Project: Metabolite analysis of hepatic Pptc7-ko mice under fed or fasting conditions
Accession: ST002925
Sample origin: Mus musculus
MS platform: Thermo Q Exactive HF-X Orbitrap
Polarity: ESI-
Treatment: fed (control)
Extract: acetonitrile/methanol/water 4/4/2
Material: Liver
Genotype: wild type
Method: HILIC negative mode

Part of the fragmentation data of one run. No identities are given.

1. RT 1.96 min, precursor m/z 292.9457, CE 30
232.9244: 23; 274.8808: 100.

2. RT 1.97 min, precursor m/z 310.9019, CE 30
274.8808: 100; 292.8913: 57.

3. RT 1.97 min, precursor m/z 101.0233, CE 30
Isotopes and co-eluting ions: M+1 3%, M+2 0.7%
57.0334: 13; 73.0283: 14; 83.9730: 7; 95.0020: 8; 101.0235: 100.

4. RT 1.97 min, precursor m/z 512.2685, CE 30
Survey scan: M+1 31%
434.8062: 1; 512.2687: 100.

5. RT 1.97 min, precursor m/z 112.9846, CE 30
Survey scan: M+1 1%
68.9947: 100; 112.9844: 7.

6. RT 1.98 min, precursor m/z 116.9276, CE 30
71.0492: 14; 99.9249: 11; 116.9277: 100.

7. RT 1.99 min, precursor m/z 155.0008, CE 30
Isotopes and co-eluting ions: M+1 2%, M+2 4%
59.0127: 100; 136.9357: 2.

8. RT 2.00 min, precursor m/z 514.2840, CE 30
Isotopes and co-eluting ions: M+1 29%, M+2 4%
226.8884: 1; 514.2843: 100.

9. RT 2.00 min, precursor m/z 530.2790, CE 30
50.0486: 1; 65.9753: 1; 66.0067: 1; 66.0418: 1; 70.0756: 1; 122.9744: 3; 256.1131: 1; 300.0322: 1; 383.2383: 1; 391.4391: 1; 431.1627: 1; 442.4437: 1; 491.8143: 1; 509.5804: 1; 530.2795: 100.

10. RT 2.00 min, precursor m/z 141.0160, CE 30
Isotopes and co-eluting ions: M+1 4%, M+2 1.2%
59.0127: 100; 83.9326: 3; 85.8857: 3; 112.9871: 4; 141.0198: 65.

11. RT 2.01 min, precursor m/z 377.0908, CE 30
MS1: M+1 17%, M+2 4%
61.9873: 32; 96.9591: 100; 124.0065: 11; 172.0970: 6; 204.0661: 5; 243.0175: 38; 244.0210: 25; 274.8805: 19; 276.8768: 5; 277.8762: 21; 292.8906: 16; 293.1798: 9; 295.8884: 14; 298.1162: 5; 314.8739: 12; 317.8690: 25; 334.1738: 23; 360.1495: 8.

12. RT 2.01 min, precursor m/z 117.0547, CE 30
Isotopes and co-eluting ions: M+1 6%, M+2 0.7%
59.0128: 3; 71.0492: 89; 99.9249: 53; 117.0548: 100.

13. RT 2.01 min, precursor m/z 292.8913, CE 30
232.9245: 21; 274.8810: 100; 292.8915: 23.

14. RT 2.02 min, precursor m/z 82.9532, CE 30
66.9581: 4; 82.9531: 100.

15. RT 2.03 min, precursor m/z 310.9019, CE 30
274.8809: 100; 292.8914: 58.

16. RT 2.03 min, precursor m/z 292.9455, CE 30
232.9243: 21; 274.8808: 100.

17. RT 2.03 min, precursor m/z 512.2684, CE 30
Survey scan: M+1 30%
434.8063: 1; 512.2687: 100.

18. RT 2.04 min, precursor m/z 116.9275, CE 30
59.0127: 1; 71.0492: 20; 99.9248: 11; 116.9276: 100.

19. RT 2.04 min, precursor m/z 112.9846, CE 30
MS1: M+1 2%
68.9947: 100; 85.0285: 3; 112.9843: 6.

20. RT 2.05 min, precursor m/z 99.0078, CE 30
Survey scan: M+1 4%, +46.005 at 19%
55.0178: 39; 71.0128: 41; 80.9470: 2; 99.0078: 100.

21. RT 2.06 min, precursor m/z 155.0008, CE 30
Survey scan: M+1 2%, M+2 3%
59.0127: 100.

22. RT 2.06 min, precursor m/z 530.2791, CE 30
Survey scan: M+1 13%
61.9872: 2; 160.9372: 1; 228.1795: 2; 488.9867: 2; 530.2794: 100.

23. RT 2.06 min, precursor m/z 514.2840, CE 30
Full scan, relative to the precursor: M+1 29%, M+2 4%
513.5256: 1; 514.2844: 100.

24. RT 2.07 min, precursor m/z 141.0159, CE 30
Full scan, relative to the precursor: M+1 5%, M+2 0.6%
59.0128: 100; 108.0018: 4; 131.9584: 4; 141.0199: 62.

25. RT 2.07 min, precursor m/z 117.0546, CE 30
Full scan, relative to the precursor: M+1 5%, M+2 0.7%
59.0127: 4; 71.0491: 82; 99.9247: 43; 115.0388: 2; 117.0546: 100.

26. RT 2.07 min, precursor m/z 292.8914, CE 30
232.9244: 20; 274.8808: 100; 292.8914: 23.

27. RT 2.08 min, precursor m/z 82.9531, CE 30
66.9581: 4; 82.9531: 100.

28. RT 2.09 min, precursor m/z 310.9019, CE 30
274.8809: 100; 292.8914: 55.

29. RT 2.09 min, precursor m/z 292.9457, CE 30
232.9244: 21; 274.8809: 100.

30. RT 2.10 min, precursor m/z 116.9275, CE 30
59.0127: 1; 71.0491: 18; 99.9247: 11; 116.9275: 100.
